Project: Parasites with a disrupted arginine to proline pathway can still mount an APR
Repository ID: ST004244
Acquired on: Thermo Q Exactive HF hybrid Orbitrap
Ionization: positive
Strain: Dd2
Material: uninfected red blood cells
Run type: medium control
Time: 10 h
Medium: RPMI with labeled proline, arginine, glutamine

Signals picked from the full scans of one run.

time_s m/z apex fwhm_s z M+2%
311 97.028 1.2e6 5 - -
311 187.060 3.3e6 4 - -
312 97.028 1.3e6 1 - -
312 279.093 1.2e6 27 - -
312 102.128 1.1e6 2 1 -
312 195.088 1.1e6 7 - -
312 158.027 1.8e6 1 - -
312 165.113 8.1e5 1 - -
312 111.044 5.9e5 5 - -
312 118.065 8.4e5 19 - -
313 195.088 1.1e6 1 - -
313 268.104 1.5e6 6 - -
313 165.113 9.1e5 4 - -
313 157.024 5.5e5 4 - -
313 123.044 4.7e5 7 - -
314 97.028 1.6e6 5 1 -
314 141.055 9.2e5 4 - -
314 111.044 7.3e5 3 - -
314 145.049 6.1e5 14 - -
314 102.128 1.0e6 1 - -
315 224.084 4.9e5 13 - -
315 143.118 4.3e5 7 - -
315 158.027 2.0e6 3 - -
315 250.987 1.8e6 1 - -
316 141.055 1.0e6 2 1 -
316 172.133 1.2e6 28 - -
316 102.128 1.2e6 3 - -
316 138.049 8.0e5 3 - -
316 300.201 7.4e5 7 1 -
316 123.044 4.8e5 2 - -
316 505.389 4.7e5 4 2 -
316 283.175 4.6e5 7 1 -
316 100.076 3.2e6 2 - -
316 158.027 1.8e6 1 - -
316 127.039 5.4e5 17 1 -
317 205.071 2.4e6 7 1 -
317 141.055 9.9e5 6 - -
317 111.044 8.0e5 3 1 -
317 139.039 4.8e5 13 1 -
317 157.050 4.4e5 13 - -
317 197.173 4.0e5 68 - -
317 100.076 3.2e6 5 - -
318 286.149 2.6e6 10 - -
318 216.085 1.2e6 21 - -
318 97.028 1.3e6 3 - -
318 138.049 7.2e5 4 - -
318 697.210 6.1e5 9 - -
319 186.222 1.2e6 3 - -
319 236.114 7.4e5 34 - -
319 165.113 9.8e5 3 - -
320 158.027 2.0e6 4 - -
320 141.000 7.7e5 4 1 -
320 269.088 6.9e5 6 - -
321 195.088 1.2e6 4 - -
321 296.045 1.1e6 15 - -
322 100.076 3.0e6 4 - -
322 141.000 7.0e5 3 - -
322 187.060 1.8e6 2 - -
323 240.107 2.1e6 2 - -
323 228.108 5.7e5 6 - -
323 158.027 1.8e6 3 - -
324 250.987 1.7e6 2 - -
324 240.108 1.5e6 2 - -
324 187.060 1.2e6 2 - -
324 233.063 1.1e6 7 - -
324 205.071 6.4e5 2 - -
324 153.077 4.0e5 19 - -
324 165.113 1.0e6 6 - -
324 527.403 4.9e5 4 2 -
325 199.189 5.8e5 29 - -
325 80.948 3.9e5 6 - -
325 74.096 1.2e6 11 - -
326 141.000 6.6e5 8 - -
326 100.076 3.2e6 2 - -
326 196.170 3.1e6 31 - -
326 165.113 9.5e5 8 - -
327 102.128 1.2e6 15 - -
327 195.088 1.2e6 4 - -
327 197.173 4.1e5 10 - -
328 158.027 1.9e6 3 - -
329 204.087 6.4e5 2 - -
330 158.027 1.6e6 2 - -
330 216.085 9.7e5 2 - -
330 244.079 5.6e5 3 - -
331 204.087 1.3e6 2 - -
331 186.222 5.9e5 3 - -
332 774.541 2.5e6 3 1 -
333 141.000 5.8e5 3 - -
333 137.046 5.6e5 3 - -
333 158.027 1.6e6 4 - -
333 83.616 5.0e5 2 - -
334 141.000 5.4e5 2 - -
335 244.079 1.8e6 2 - -
335 738.542 7.7e5 2 1 13
335 788.520 6.6e5 4 1 -
335 83.616 6.0e5 3 - -
335 172.133 5.2e5 3 - -
335 204.087 2.5e6 3 - -
335 138.055 6.4e5 3 - -
335 158.027 1.6e6 8 - -
